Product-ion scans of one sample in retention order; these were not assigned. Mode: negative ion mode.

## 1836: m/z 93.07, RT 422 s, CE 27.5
idx;mass/charge;int
1;92.86;100

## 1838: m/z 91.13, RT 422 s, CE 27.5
idx;mass/charge;int
1;90.88;100
2;89.00;3
3;70.99;7
4;59.00;5

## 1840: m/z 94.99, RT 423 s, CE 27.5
idx;mass/charge;int
1;94.95;100
2;93.90;8

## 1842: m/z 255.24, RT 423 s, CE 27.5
idx;mass/charge;int
1;255.19;46
2;246.84;9
3;245.87;26
4;244.89;7
5;238.80;3
6;237.95;5
7;237.00;100
8;235.96;11
9;234.10;6
10;233.41;9
11;222.85;4
12;211.25;16
13;210.10;4
14;209.05;2
15;192.92;8
16;192.15;8
17;112.98;13

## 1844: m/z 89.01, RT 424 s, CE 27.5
idx;mass/charge;int
1;88.93;100
2;88.05;7

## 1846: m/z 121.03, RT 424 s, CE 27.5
idx;mass/charge;int
1;121.02;100
2;77.01;3
3;70.92;1

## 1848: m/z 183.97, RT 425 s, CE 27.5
idx;mass/charge;int
1;184.20;7
2;168.89;4
3;166.85;3
4;165.96;20
5;165.19;39
6;156.89;19
7;154.77;15
8;153.99;17
9;153.25;10
10;151.15;7
11;143.11;8
12;142.31;4
13;141.21;5
14;139.96;22
15;138.99;100
16;125.03;14
17;123.07;22
18;122.11;14
19;110.13;10
20;108.81;8
21;101.05;9
22;99.39;5
23;96.79;4
24;95.93;6
25;89.02;39
26;71.09;5
27;68.88;18
28;57.04;13

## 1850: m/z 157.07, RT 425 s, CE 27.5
idx;mass/charge;int
1;157.03;100
2;139.05;3
3;138.04;1
4;129.03;1
5;127.15;1
6;124.89;1
7;113.89;1
8;112.90;9
9;112.03;1
10;111.14;2
11;101.05;1
12;98.88;1
13;97.95;1
14;86.94;1
15;75.93;1
16;60.96;1

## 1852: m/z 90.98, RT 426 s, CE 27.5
idx;mass/charge;int
1;90.93;100
2;89.10;6
3;70.98;7
4;58.95;5

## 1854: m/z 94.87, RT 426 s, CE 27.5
idx;mass/charge;int
1;94.94;100
2;94.26;18

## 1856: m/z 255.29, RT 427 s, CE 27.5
idx;mass/charge;int
1;255.26;58
2;246.95;31
3;245.95;41
4;239.84;7
5;238.79;4
6;238.02;35
7;236.87;100
8;236.12;20
9;234.17;11
10;232.87;5
11;227.02;3
12;225.57;4
13;213.28;5
14;211.15;20
15;197.23;3
16;193.00;10
17;183.09;9
18;171.20;2
19;164.15;6
20;155.13;5
21;149.11;2
22;141.23;5

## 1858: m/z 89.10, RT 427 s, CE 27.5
idx;mass/charge;int
1;88.91;100
2;87.95;7

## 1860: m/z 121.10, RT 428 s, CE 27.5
idx;mass/charge;int
1;120.94;100
2;100.92;1
3;92.95;2
4;76.94;3

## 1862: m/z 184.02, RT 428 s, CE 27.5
idx;mass/charge;int
1;184.30;12
2;169.09;3
3;167.02;8
4;166.03;5
5;165.02;100
6;155.32;11
7;142.04;9
8;140.59;21
9;138.99;92
10;125.00;4
11;121.14;3
12;110.05;3
13;101.92;2
14;101.08;7
15;98.01;4
16;89.01;56
17;68.93;6
18;57.04;3

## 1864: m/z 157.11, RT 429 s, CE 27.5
idx;mass/charge;int
1;157.13;100
2;140.02;2
3;139.00;5
4;137.96;1
5;113.84;1
6;112.94;9
7;111.06;1
8;100.72;1

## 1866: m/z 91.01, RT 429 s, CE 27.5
idx;mass/charge;int
1;90.91;100
2;88.96;4
3;70.87;9
4;59.02;6

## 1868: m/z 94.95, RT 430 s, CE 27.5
idx;mass/charge;int
1;94.99;100
2;94.06;7

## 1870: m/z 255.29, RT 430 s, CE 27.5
idx;mass/charge;int
1;255.10;27
2;246.88;12
3;245.81;21
4;242.99;11
5;241.74;3
6;239.91;5
7;237.91;8
8;236.97;100
9;236.09;20
10;233.89;5
11;227.02;9
12;223.10;3
13;212.35;4
14;211.09;10
15;210.11;3
16;209.39;4
17;194.90;4
18;183.19;2
19;182.13;5
20;179.76;6
21;150.69;7
22;148.03;3
23;82.72;4

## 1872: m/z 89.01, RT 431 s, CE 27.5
idx;mass/charge;int
1;89.01;100
2;59.02;1

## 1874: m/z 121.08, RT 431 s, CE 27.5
idx;mass/charge;int
1;120.94;100
2;76.94;3

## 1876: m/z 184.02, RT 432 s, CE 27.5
idx;mass/charge;int
1;183.94;7
2;166.80;3
3;166.11;26
4;165.06;83
5;155.26;9
6;154.63;13
7;153.31;3
8;140.78;34
9;140.09;5
10;138.99;100
11;137.42;9
12;131.83;7
13;126.85;3
14;124.97;4
15;123.97;4
16;121.14;6
17;113.15;7
18;108.84;2
19;101.52;3
20;97.03;4
21;91.87;7
22;88.88;52
23;81.10;2
24;68.93;9
25;56.82;13

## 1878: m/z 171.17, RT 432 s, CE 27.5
idx;mass/charge;int
1;171.01;100
2;162.97;2
3;159.02;1
4;153.99;3
5;153.09;12
6;152.19;3
7;149.98;1
8;142.99;3
9;139.01;1
10;138.13;1
11;130.15;1
12;127.01;25
13;126.11;1
14;125.02;12
15;115.13;2
16;114.04;2
17;113.02;2
18;111.17;1
19;99.05;6
20;83.08;4
21;74.96;3
22;73.09;1
23;61.02;1

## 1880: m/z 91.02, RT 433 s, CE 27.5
idx;mass/charge;int
1;91.01;100
2;88.90;5
3;71.04;8
4;58.97;7

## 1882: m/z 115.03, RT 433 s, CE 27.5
idx;mass/charge;int
1;114.97;100
2;97.19;1
3;71.05;2
4;58.02;1

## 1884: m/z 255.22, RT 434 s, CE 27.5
idx;mass/charge;int
1;255.45;35
2;247.39;3
3;246.54;65
4;245.20;16
5;242.57;8
6;241.59;4
7;238.34;5
8;236.99;100
9;236.23;31
10;226.95;3
11;226.03;11
12;211.95;3
13;211.07;5
14;209.71;4
15;192.86;9
16;183.11;4
17;169.05;9
18;137.05;3

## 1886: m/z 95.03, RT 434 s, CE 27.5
idx;mass/charge;int
1;94.87;100
2;94.04;13

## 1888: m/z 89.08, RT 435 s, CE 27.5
idx;mass/charge;int
1;89.00;100
2;87.99;11

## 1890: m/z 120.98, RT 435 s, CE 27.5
idx;mass/charge;int
1;121.02;100
2;100.90;1
3;76.99;5

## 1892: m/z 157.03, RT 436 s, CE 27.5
idx;mass/charge;int
1;157.07;100
2;138.79;5
3;137.90;1
4;128.16;1
5;112.92;7
6;112.22;2
7;100.78;3
8;85.12;1
9;59.07;1
10;54.13;1

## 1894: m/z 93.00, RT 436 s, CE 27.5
idx;mass/charge;int
1;92.96;100

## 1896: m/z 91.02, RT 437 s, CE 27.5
idx;mass/charge;int
1;90.99;100
2;88.94;5
3;70.93;10
4;58.99;5

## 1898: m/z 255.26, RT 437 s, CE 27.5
idx;mass/charge;int
1;255.13;49
2;247.05;6
3;246.18;40
4;240.16;5
5;238.18;14
6;237.08;100
7;236.05;43
8;233.36;6
9;212.14;2
10;211.06;30
11;210.32;2
12;198.95;3
13;185.28;4
14;183.28;3
15;166.97;6
16;160.91;3
17;112.95;4

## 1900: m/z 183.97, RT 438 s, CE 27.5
idx;mass/charge;int
1;166.79;3
2;166.03;8
3;165.02;45
4;160.85;2
5;155.22;8
6;153.92;4
7;153.08;3
8;141.01;3
9;138.93;100
10;125.15;5
11;124.09;10
12;112.87;7
13;100.96;7
14;97.99;2
15;97.07;3
16;91.97;3
17;88.95;22
18;63.93;4

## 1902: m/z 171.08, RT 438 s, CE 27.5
idx;mass/charge;int
1;171.09;100
2;154.08;2
3;153.04;26
4;151.87;3
5;142.98;3
6;141.97;4
7;141.21;2
8;127.99;5
9;127.14;41
10;126.43;10
11;124.95;15
12;122.99;1
13;114.81;3
14;109.00;1
15;97.85;2
16;96.99;3
17;75.14;1

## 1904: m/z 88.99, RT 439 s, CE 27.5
idx;mass/charge;int
1;88.95;100
2;87.90;10

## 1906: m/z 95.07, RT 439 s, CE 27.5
idx;mass/charge;int
1;94.93;100
2;94.04;14

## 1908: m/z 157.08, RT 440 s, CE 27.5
idx;mass/charge;int
1;157.06;100
2;139.04;3
3;137.89;1
4;128.91;1
5;114.05;1
6;113.04;11
7;112.12;2
8;110.90;2
9;100.92;1
10;98.98;4

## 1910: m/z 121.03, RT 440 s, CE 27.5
idx;mass/charge;int
1;120.95;100
2;100.98;2
3;92.95;1
4;77.03;4

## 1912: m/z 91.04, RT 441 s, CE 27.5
idx;mass/charge;int
1;90.94;100
2;89.00;3
3;70.95;8
4;59.00;6

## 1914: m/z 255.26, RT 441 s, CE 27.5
idx;mass/charge;int
1;255.18;76
2;246.98;23
3;245.68;35
4;244.93;3
5;240.46;3
6;238.10;13
7;236.97;100
8;236.13;35
9;233.68;22
10;232.60;9
11;231.79;11
12;229.72;7
13;211.21;30
14;210.51;26
15;195.12;4
16;194.22;4
17;193.33;8
18;191.16;2
19;179.90;5
20;165.06;16
21;128.16;4
22;122.46;5

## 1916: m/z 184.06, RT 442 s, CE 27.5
idx;mass/charge;int
1;167.11;15
2;165.93;18
3;165.06;100
4;161.03;4
5;155.91;2
6;154.12;14
7;150.88;5
8;140.98;36
9;139.96;23
10;139.01;100
11;137.17;3
12;135.10;6
13;133.32;3
14;125.02;24
15;123.04;3
16;119.97;19
17;110.71;3
18;109.24;3
19;101.07;28
20;98.15;8
21;96.17;4
22;93.08;3
23;91.88;12
24;89.05;36
25;87.24;2
26;68.97;9
27;56.99;19

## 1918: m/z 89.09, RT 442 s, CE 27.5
idx;mass/charge;int
1;89.00;100
2;88.05;7

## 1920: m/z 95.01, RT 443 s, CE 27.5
idx;mass/charge;int
1;94.91;100
2;76.81;1

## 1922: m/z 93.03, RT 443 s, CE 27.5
idx;mass/charge;int
1;92.88;100

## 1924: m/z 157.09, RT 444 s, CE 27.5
idx;mass/charge;int
1;157.19;100
2;148.14;1
3;138.94;7
4;137.98;1
5;135.96;1
6;130.01;1
7;127.88;3
8;114.00;1
9;113.03;10
10;112.05;1
11;111.12;2
12;100.90;4
13;98.92;1
14;95.09;2
15;87.98;1
16;79.02;1
17;58.97;1

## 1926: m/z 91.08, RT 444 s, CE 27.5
idx;mass/charge;int
1;91.04;100
2;88.94;5
3;70.90;9
4;59.05;4

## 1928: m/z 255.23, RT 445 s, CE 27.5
idx;mass/charge;int
1;255.12;100
2;246.96;36
3;245.94;71
4;245.26;28
5;242.63;6
6;241.90;16
7;237.66;5
8;236.91;81
9;236.00;41
10;234.58;7
11;233.93;33
12;233.01;28
13;232.08;35
14;229.19;5
15;228.29;4
16;227.55;3
17;223.31;6
18;214.22;4
19;210.90;41
20;209.21;3
21;200.43;5
22;197.09;10
23;193.32;2
24;192.04;10
25;166.07;2
26;163.93;7
27;142.82;4

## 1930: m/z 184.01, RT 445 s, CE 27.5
idx;mass/charge;int
1;184.38;5
2;173.87;8
3;167.86;10
4;166.94;7
5;166.28;5
6;165.01;54
7;157.11;7
8;141.12;12
9;140.07;3
10;139.15;100
11;138.09;2
12;136.89;4
13;125.09;23
14;122.95;8
15;121.09;3
16;111.04;5
17;101.00;34
18;94.54;5
19;92.03;2
20;88.96;50
21;68.81;28
22;56.96;3

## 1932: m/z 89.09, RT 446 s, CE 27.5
idx;mass/charge;int
1;88.91;100
2;88.01;14

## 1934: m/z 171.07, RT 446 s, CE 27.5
idx;mass/charge;int
1;171.06;100
2;162.88;5
3;154.08;6
4;153.03;15
5;151.81;4
6;142.14;2
7;141.25;1
8;131.98;1
9;127.70;1
10;126.97;20
11;126.31;5
12;125.04;7
13;114.97;2
14;114.10;2
15;113.04;2
16;110.13;1
17;100.94;1
18;99.05;1

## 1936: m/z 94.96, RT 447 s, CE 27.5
idx;mass/charge;int
1;94.97;100
2;93.99;9

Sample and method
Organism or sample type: Rattus norvegicus
MS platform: Thermo Q Exactive Orbitrap
Preparation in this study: Brain hemisphere flash frozen in liquid nitrogen; reversed phase ACE Excel 2 C18-PFP column (100 x 2.1 mm, 2 um); Thermo Q Exactive Orbitrap, positive and negative modes.
Sample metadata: method: negative mode, reversed phase C18-PFP; material: brain tissue; chromatography: Reversed phase; ACE Excel 2 C18-PFP (100 x 2.1mm, 2um)
Study: Cocaine administration and withdrawal
